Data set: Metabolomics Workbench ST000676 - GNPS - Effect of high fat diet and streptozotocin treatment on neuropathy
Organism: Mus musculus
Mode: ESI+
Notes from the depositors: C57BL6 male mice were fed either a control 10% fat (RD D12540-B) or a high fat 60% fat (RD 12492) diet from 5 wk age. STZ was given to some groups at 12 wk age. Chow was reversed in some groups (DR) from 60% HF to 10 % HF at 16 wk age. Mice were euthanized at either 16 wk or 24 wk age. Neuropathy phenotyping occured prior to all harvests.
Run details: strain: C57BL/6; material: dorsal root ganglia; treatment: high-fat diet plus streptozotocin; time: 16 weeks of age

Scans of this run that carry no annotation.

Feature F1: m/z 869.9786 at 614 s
792.7192:100 662.6267:91 522.5980:41 207.9964:26 184.0774:24 59.0650:20

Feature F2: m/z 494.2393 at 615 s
494.2383:100 476.2322:32 476.2175:19 328.3680:21 328.3459:7 327.2260:10 325.2160:15 298.3142:37 103.1303:14 102.1286:36

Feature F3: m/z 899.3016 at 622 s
899.3107:12 882.7606:20 881.7596:28 625.5191:29 602.5234:19 601.5196:65 600.5095:27 599.5029:60 578.5241:32 577.5190:100

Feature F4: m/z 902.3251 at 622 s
902.3275:10 885.7869:5 884.7820:12 613.8934:4 605.5394:10 604.5381:46 603.5300:44 602.5232:100 601.5176:45 597.8622:5

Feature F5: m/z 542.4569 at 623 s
539.6271:100 539.6028:8 525.4200:4 507.3404:24 285.3260:9 225.0052:16

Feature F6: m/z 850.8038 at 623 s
579.5227:19 578.5153:17 577.5093:100 576.5062:82 575.5034:26 553.5096:34 552.5051:34 551.4958:28 550.4893:17 549.4827:7

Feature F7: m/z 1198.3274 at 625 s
1198.3268:41 920.3943:2 920.3686:7 920.3350:8 920.2893:16 919.3558:9 614.8792:3 613.8766:2 537.6157:5 536.6129:100

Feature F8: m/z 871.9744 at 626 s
599.5089:26 593.6677:100 593.6334:20 592.6332:26 575.5031:39 574.4935:22 573.4836:19 537.6076:21 536.6034:37 184.0715:47

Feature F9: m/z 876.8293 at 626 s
859.7652:28 605.5389:15 603.5243:92 602.5217:74 601.5163:21 579.5244:67 578.5211:63 577.5103:100 576.5057:84 575.5005:28

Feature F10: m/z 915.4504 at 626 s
912.4108:2 614.8926:5 613.8898:32 612.8835:73 611.8777:100 610.8709:95 609.8665:14 608.8649:1

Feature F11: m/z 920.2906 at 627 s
917.4012:2 616.8993:6 615.8976:100 614.8944:92 613.8912:40 612.8882:3

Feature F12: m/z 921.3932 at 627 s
633.8627:4 632.8585:4 617.9039:4 616.9017:91 615.8992:100 614.8962:60 613.8889:19 612.8830:3

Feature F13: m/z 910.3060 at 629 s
910.2988:100 611.8761:5 610.8787:6 610.8508:2 609.8607:9 608.8632:11 607.8724:4 607.8478:10 606.8447:14 605.8417:10

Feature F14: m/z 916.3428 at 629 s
916.3387:100 614.8931:2 613.8912:19 612.8854:50 611.8786:52 610.8711:6

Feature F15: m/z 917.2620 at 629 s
914.4216:1 614.8943:6 613.8918:63 612.8851:100 611.8767:11

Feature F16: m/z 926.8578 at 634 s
909.7950:44 653.5526:14 629.5522:12 627.5358:49 625.5170:37 605.5505:100 603.5317:23 577.5198:9 536.6129:57 287.2370:10

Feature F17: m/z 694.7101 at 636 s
694.7082:97 676.7026:17 634.6536:4 606.6436:5 579.5334:100 379.3922:9 337.3458:8 323.3335:4 319.3356:5 282.3159:5

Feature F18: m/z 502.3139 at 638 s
485.3411:18 459.2309:7 361.2741:100 360.1260:5 359.2052:11 291.2307:7 269.2233:5 133.0870:4 121.0606:4 88.1118:16

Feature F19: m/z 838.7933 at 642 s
838.7842:100 791.5571:3 773.5721:2 773.5385:3 761.5186:4 653.5489:2 579.5406:18 565.5168:31 551.5061:35 537.4852:7

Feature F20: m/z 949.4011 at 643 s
949.4059:100 933.7759:1 645.9772:3 645.9437:13 644.9407:28 643.9073:2 614.8790:1 613.8987:6 613.8784:3 612.8847:14

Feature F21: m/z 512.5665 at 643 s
512.5705:85 495.2298:2 358.3952:100 357.3910:97 356.3861:29 356.2449:3 355.2679:2 340.3892:2 339.3968:6 283.2579:2

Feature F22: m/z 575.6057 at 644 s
567.6433:54 297.2439:7 297.1234:4 280.1606:43 279.1572:100 263.2371:7 206.0871:10 205.0842:24 149.0225:24

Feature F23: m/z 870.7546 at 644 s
685.6343:33 685.6096:100 592.6949:31 592.6606:71 591.6627:61 573.4975:30 573.4764:12 564.6529:39 564.6246:12 184.0729:66

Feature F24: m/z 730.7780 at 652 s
730.7792:100 713.7517:2 712.5477:3 589.5477:1 588.6451:1 392.2906:40 339.2884:87 294.3146:5 265.2506:1 135.1175:1

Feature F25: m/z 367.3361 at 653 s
367.3374:19 322.3092:3 175.1458:1 161.1323:1 149.1336:2 147.1160:2 135.1178:2 89.1164:37 88.1132:100 81.0721:2

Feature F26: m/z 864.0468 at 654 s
846.8079:31 604.5388:9 592.5732:7 590.5560:100 589.5551:44 578.5205:23 577.5222:9 564.5429:91 563.5404:47 562.5493:4

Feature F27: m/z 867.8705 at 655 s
865.0443:2 580.5367:100 579.5334:72 578.6873:2 254.2558:1 253.2519:2

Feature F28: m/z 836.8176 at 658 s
836.8062:100 819.7748:15 651.5369:22 591.5803:9 590.6707:7 577.5197:12 565.5536:26 563.5406:80 551.4984:9 537.5256:26

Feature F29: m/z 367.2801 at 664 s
322.3094:4 280.1018:1 89.1154:34 88.1129:100

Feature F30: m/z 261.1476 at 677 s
242.9730:44 201.0685:72 160.9891:25 159.9263:20 158.9942:22 142.0360:27 141.0000:70 140.0044:54 99.9816:34 98.9748:100
